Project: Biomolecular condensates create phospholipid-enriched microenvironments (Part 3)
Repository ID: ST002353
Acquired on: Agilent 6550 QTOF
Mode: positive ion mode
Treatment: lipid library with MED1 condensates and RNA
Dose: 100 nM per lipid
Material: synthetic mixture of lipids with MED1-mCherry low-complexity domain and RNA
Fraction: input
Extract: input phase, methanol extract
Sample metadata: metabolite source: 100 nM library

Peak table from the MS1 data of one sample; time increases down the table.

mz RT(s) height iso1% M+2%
213.113 1658 1.7e4 - -
109.065 1658 1.3e4 - -
123.081 1658 1.3e4 - -
229.180 1658 1.1e4 - -
233.155 1658 9.9e3 - -
249.216 1659 3.7e4 - -
219.168 1659 3.4e4 - -
220.136 1659 2.6e4 - -
322.233 1659 2.5e4 - -
210.187 1659 2.3e4 - -
205.081 1659 2.2e4 - -
187.066 1659 2.1e4 - -
213.179 1659 2.1e4 - -
333.162 1659 1.9e4 - -
280.158 1659 1.5e4 - -
287.231 1659 1.4e4 - -
201.082 1659 1.3e4 - -
266.178 1659 1.1e4 - -
228.227 1659 1.1e4 - -
217.115 1659 1.1e4 - -
268.222 1659 1.1e4 - -
352.228 1659 1.0e4 - -
174.071 1660 4.1e4 - -
141.086 1660 3.8e4 - -
107.044 1660 3.1e4 - -
285.165 1660 2.8e4 - -
187.091 1660 2.1e4 - -
344.109 1660 1.7e4 - -
247.220 1660 1.4e4 - -
242.169 1660 1.3e4 - -
211.163 1660 1.1e4 - -
365.162 1660 9.7e3 - -
183.102 1661 2.2e4 - -
195.138 1661 1.7e4 - -
181.123 1661 1.6e4 - -
281.211 1661 1.1e4 - -
314.097 1661 1.1e4 - -
138.086 1662 2.4e4 - -
46.060 1662 2.0e4 - -
95.080 1662 2.0e4 - -
197.076 1662 1.9e4 - -
331.095 1662 1.9e4 - -
109.096 1662 1.8e4 - -
195.132 1662 1.7e4 - -
261.236 1662 1.5e4 - -
233.185 1662 1.2e4 - -
273.215 1662 1.2e4 - -
281.170 1662 1.2e4 - -
121.045 1662 1.0e4 - -
195.175 1663 1.3e4 - -
102.092 1663 1.1e4 - -
177.083 1664 4.1e4 - -
261.103 1664 3.0e4 - -
356.238 1664 2.2e4 - -
155.101 1664 1.5e4 - -
279.263 1664 1.5e4 - -
201.107 1664 1.4e4 - -
292.193 1664 1.4e4 - -
195.169 1664 1.3e4 - -
253.210 1664 1.2e4 - -
181.153 1664 1.1e4 - -
233.110 1664 1.1e4 - -
232.149 1664 1.1e4 - -
229.174 1664 1.0e4 - -
327.201 1665 3.3e4 - -
328.207 1665 2.9e4 - -
191.100 1665 2.3e4 - -
132.060 1665 2.1e4 - -
219.098 1665 1.9e4 - -
171.133 1665 1.8e4 - -
210.115 1665 1.6e4 - -
123.039 1665 1.6e4 - -
240.161 1665 1.4e4 - -
123.075 1665 1.3e4 - -
249.140 1665 1.0e4 - -
179.071 1666 1.8e4 - -
123.045 1666 1.7e4 - -
211.099 1666 1.7e4 - -
193.123 1666 1.6e4 - -
201.089 1666 1.4e4 - -
173.090 1666 1.4e4 - -
177.128 1666 1.3e4 - -
249.222 1667 3.6e4 - -
189.089 1667 2.9e4 - -
313.194 1667 2.6e4 - -
303.201 1667 1.8e4 - -
111.081 1667 1.1e4 - -
269.209 1667 1.0e4 - -
99.045 1667 1.0e4 - -
323.186 1669 2.5e4 - -
306.131 1669 2.4e4 - -
187.073 1669 2.2e4 - -
219.104 1669 1.9e4 - -
289.249 1669 1.5e4 - -
239.199 1669 1.4e4 - -
185.154 1669 1.4e4 - -
163.112 1669 1.2e4 - -
268.229 1669 1.2e4 - -
384.260 1669 9.7e3 - -
195.103 1670 3.3e4 - -
247.094 1670 1.3e4 - -
267.231 1670 9.8e3 - -
213.186 1671 2.2e4 - -
175.112 1671 1.8e4 - -
275.166 1671 1.3e4 - -
143.082 1671 1.1e4 - -
121.064 1671 1.0e4 - -
264.244 1671 1.0e4 - -
204.108 1674 3.1e4 - -
345.064 1674 2.5e4 - -
123.074 1674 1.4e4 - -
198.151 1674 1.2e4 - -
346.004 1675 3.6e4 - -
296.211 1675 3.1e4 - -
227.153 1675 2.9e4 - -
137.054 1675 2.8e4 - -
285.164 1675 2.7e4 - -
291.260 1675 2.4e4 - -
138.086 1675 2.3e4 - -
183.095 1675 2.2e4 - -
356.238 1675 2.2e4 - -
207.168 1675 1.7e4 - -
213.107 1675 1.5e4 - -
227.122 1675 1.4e4 - -
273.214 1675 1.3e4 - -
174.070 1676 4.0e4 - -
351.222 1676 3.9e4 - -
249.179 1676 3.8e4 - -
249.215 1676 3.6e4 - -
163.033 1676 3.2e4 - -
191.100 1676 2.5e4 - -
181.044 1676 2.3e4 - -
299.156 1676 1.8e4 - -
193.116 1676 1.5e4 - -
258.171 1676 1.3e4 - -
143.075 1676 1.2e4 - -
251.122 1676 1.2e4 - -
270.169 1676 1.1e4 - -
250.107 1676 1.1e4 - -
268.222 1676 1.0e4 - -
316.077 1678 2.9e4 - -
255.226 1678 2.1e4 - -
175.105 1678 1.6e4 - -
240.160 1678 1.5e4 - -
287.230 1678 1.4e4 - -
253.209 1678 1.2e4 - -
283.258 1678 1.1e4 - -
177.050 1678 1.1e4 - -
99.039 1678 1.1e4 - -
102.086 1678 1.0e4 - -
195.096 1679 3.1e4 - -
213.142 1679 2.3e4 - -
187.066 1679 2.2e4 - -
123.038 1679 1.5e4 - -
242.169 1679 1.4e4 - -
201.081 1679 1.3e4 - -
228.226 1679 1.1e4 - -
111.075 1679 1.0e4 - -
111.081 1680 1.2e4 - -
371.261 1680 9.4e3 - -
215.122 1681 4.2e4 - -
267.153 1681 4.1e4 - -
227.195 1681 2.4e4 - -
239.121 1681 2.4e4 - -
236.091 1681 2.2e4 - -
342.221 1681 2.2e4 - -
213.179 1681 2.1e4 - -
46.060 1681 2.0e4 - -
331.049 1681 1.9e4 - -
261.236 1681 1.6e4 - -
261.215 1681 1.3e4 - -
167.100 1681 1.2e4 - -
249.141 1681 1.2e4 - -
265.208 1681 1.2e4 - -
179.137 1681 1.2e4 - -
232.148 1681 1.1e4 - -
261.103 1682 3.3e4 - -
327.201 1682 3.2e4 - -
328.206 1682 3.0e4 - -
163.069 1682 2.2e4 - -
241.210 1682 2.1e4 - -
303.194 1682 1.8e4 - -
171.132 1682 1.8e4 - -
289.242 1682 1.5e4 - -
275.231 1682 1.5e4 - -
173.083 1682 1.4e4 - -
201.106 1682 1.3e4 - -
275.159 1682 1.3e4 - -
254.141 1682 1.2e4 - -
211.126 1682 1.2e4 - -
211.163 1682 1.2e4 - -
163.105 1682 1.1e4 - -
229.082 1682 1.0e4 - -
267.224 1682 9.2e3 - -
137.090 1682 9.2e3 - -
102.092 1683 1.1e4 - -
449.290 1683 1.1e4 - -
386.255 1683 9.7e3 - -
143.107 1684 1.1e4 - -
163.112 1688 1.1e4 - -
219.104 1691 1.9e4 - -
264.243 1691 1.1e4 - -
313.146 1694 9.5e3 - -
239.128 1695 2.3e4 - -
249.147 1695 1.1e4 - -
190.108 1695 1.0e4 - -
159.103 1698 9.8e3 - -
250.113 1699 1.1e4 - -
215.164 1699 9.4e3 - -
629.152 1701 9.4e3 - -
291.231 1703 1.3e4 - -
121.064 1703 1.1e4 - -
339.223 1703 9.9e3 - -
261.186 1703 9.5e3 - -
229.180 1710 1.2e4 - -
111.081 1711 1.2e4 - -
314.097 1711 1.0e4 - -
313.147 1713 9.8e3 - -
239.128 1714 2.3e4 - -
177.057 1714 1.1e4 - -
233.155 1715 9.1e3 - -
219.104 1718 1.7e4 - -
197.119 1718 1.1e4 - -
133.051 1720 1.0e4 - -
241.145 1722 9.3e3 - -
229.180 1723 1.1e4 - -
250.113 1728 1.0e4 - -
267.232 1730 1.0e4 - -
314.097 1730 9.8e3 - -
